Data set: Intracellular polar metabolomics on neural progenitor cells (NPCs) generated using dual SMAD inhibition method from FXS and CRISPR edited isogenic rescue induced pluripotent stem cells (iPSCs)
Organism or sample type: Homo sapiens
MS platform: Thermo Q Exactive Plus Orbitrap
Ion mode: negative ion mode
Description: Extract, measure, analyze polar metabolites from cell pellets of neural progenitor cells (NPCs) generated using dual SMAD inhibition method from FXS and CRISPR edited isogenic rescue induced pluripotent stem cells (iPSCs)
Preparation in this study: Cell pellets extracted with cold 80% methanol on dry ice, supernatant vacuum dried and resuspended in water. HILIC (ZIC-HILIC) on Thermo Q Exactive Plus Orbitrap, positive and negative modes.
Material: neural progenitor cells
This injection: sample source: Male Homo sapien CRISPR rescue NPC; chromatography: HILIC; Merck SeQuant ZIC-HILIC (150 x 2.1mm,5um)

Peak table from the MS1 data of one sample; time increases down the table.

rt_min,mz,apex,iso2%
5.49,266.089,3.9e5,-
5.49,237.052,2.6e5,-
5.49,201.078,2.0e5,-
5.49,105.018,1.2e5,-
5.49,232.084,1.2e5,-
5.50,579.208,2.7e5,-
5.51,118.003,8.3e4,-
5.52,434.171,2.0e5,-
5.54,237.206,7.0e5,-
5.54,237.068,6.8e5,-
5.54,79.953,4.3e5,-
5.54,275.047,2.3e5,-
5.54,237.027,1.6e5,-
5.54,449.183,1.2e5,-
5.54,237.060,4.5e5,-
5.56,77.968,3.8e5,-
5.56,240.084,2.4e5,-
5.56,93.970,2.2e5,-
5.56,97.180,1.7e5,-
5.56,383.113,1.4e5,-
5.56,92.973,1.1e5,-
5.57,236.977,7.3e5,-
5.57,448.179,4.2e5,-
5.59,128.036,3.9e5,-
5.59,713.290,2.2e5,-
5.59,299.092,2.2e5,-
5.59,260.077,1.6e5,-
5.59,513.146,4.7e5,-
5.59,499.168,2.7e5,-
5.59,267.073,2.6e5,-
5.61,82.040,7.5e5,-
5.61,80.964,6.6e5,-
5.61,110.035,5.8e5,-
5.61,240.098,4.6e5,-
5.61,161.082,3.0e5,-
5.61,97.039,2.5e5,-
5.61,293.049,1.6e5,-
5.63,241.091,1.6e5,-
5.66,237.072,7.1e5,-
5.66,237.051,5.6e5,-
